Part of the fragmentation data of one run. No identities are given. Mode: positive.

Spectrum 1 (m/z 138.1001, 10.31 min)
large:
138.102
small:
122.096, 121.076, 97.074, 78.034

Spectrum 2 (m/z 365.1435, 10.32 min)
large:
226.954, 226.930, 158.966, 147.015, 90.976
small:
363.197, 363.099, 360.885, 338.104, 321.913, 319.912, 309.165, 307.241, 307.152, 307.115, 305.171, 293.136, 291.153, 265.145, 264.096, 256.186, 251.113, 237.111, 229.049, 225.070, 223.103, 209.077, 184.014, 175.113, 165.051, 125.058, 121.062, 83.051, 80.945

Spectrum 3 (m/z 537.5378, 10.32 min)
large:
537.531, 364.004, 299.309, 283.281, 282.282, 281.299, 233.026
small:
535.338, 535.232, 471.264, 421.224, 402.153, 395.254, 385.203, 367.152, 358.034, 345.241, 338.112, 335.183, 331.941, 319.003, 310.136, 300.302, 291.213, 277.140, 262.109, 243.959, 210.027, 201.088, 191.016, 188.005, 170.032, 169.034, 148.007, 147.015, 87.982

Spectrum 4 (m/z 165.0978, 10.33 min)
large:
124.087
small:
148.087, 147.091, 126.107, 125.090, 125.070, 123.071, 123.029, 85.038, 84.046, 83.060, 81.044

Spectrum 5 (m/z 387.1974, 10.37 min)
large:
387.199, 385.260
small:
385.209, 385.158, 342.191, 341.189, 321.036, 311.156, 286.176, 285.085, 259.101, 256.120, 255.128, 252.880, 251.060, 238.975, 215.094, 213.969, 195.968, 190.017, 184.987, 174.048, 171.996, 170.031, 168.041, 165.008, 151.014, 135.116, 123.042, 107.963, 101.071, 80.949

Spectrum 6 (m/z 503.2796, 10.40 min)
large:
503.287
small:
501.769, 501.333, 501.272, 500.320, 461.171, 458.274, 457.277, 399.234, 396.095, 387.132, 368.999, 368.975, 357.186, 352.900, 327.878, 317.879, 306.989, 301.104, 298.985, 259.172, 252.127, 239.081, 233.031, 230.088, 211.985, 211.096, 202.025, 190.016, 181.999, 170.028, 168.995, 148.011, 147.009, 123.112, 107.089

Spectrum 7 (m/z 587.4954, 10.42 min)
large:
587.494, 368.947, 260.968, 195.969
small:
585.528, 585.345, 585.283, 584.887, 584.397, 579.250, 567.312, 539.559, 496.894, 495.974, 494.844, 477.003, 426.889, 420.877, 418.992, 397.247, 386.966, 381.127, 379.194, 344.202, 318.998, 316.319, 285.940, 277.907, 263.958, 258.009, 257.091, 237.985, 226.956, 154.969, 148.952, 147.014

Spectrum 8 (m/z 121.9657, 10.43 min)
large:
121.965
small:
106.066, 96.082

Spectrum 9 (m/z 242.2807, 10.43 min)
large:
195.969, 174.100, 173.990, 173.029, 162.103, 156.057, 128.989, 107.969, 106.949, 99.112

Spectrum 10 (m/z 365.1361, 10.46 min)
large:
365.138, 226.952, 158.963, 90.975
small:
363.245, 363.219, 363.151, 322.150, 319.162, 309.137, 308.148, 297.138, 294.902, 279.105, 277.133, 275.988, 269.116, 260.325, 240.131, 237.100, 231.040, 230.979, 227.964, 225.118, 195.140, 187.019, 181.083, 177.124, 170.964, 169.046, 163.075, 163.000, 160.960, 153.051, 148.010, 129.986

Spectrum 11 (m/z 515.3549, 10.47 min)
large:
515.353
small:
513.510, 513.346, 513.252, 512.299, 508.692, 468.044, 446.110, 399.869, 386.196, 382.998, 367.217, 366.150, 337.102, 331.951, 322.979, 321.904, 312.134, 293.085, 283.983, 269.135, 263.958, 253.103, 251.126, 239.961, 226.949, 217.954, 197.075, 196.985, 195.139, 175.951, 140.973, 137.055, 135.016, 134.088, 90.975

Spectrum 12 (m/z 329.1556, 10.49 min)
large:
329.156, 255.120, 90.976
small:
327.251, 327.229, 327.188, 285.918, 284.161, 268.114, 263.953, 254.142, 231.970, 204.073, 203.089, 197.117, 197.071, 196.086, 195.970, 193.083, 191.009, 190.965, 186.224, 165.111, 162.998, 158.960, 104.010, 91.972

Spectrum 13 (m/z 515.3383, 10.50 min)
large:
513.420, 513.344, 513.283, 511.470, 470.976, 466.824, 461.250, 455.380, 445.237, 427.317, 427.268, 399.930, 385.969, 380.103, 379.905, 332.947, 283.266, 280.196, 263.958, 253.139, 238.988, 236.981, 235.127, 226.954, 215.028, 211.095, 195.974, 190.004, 170.026, 158.963, 147.093, 139.073, 104.010, 101.071, 97.098, 90.975

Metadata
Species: Homo sapiens
MS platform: impact
Study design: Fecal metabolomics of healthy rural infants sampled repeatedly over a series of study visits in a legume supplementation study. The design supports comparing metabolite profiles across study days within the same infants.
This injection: material: feces; clinical group: healthy; method: C18 reverse phase, ESI positive, Maxis Impact HD; time: day 6; extract: ethanol-water (9:1)
Data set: Malawi Legume Study
Keywords: Stool, metabolomics
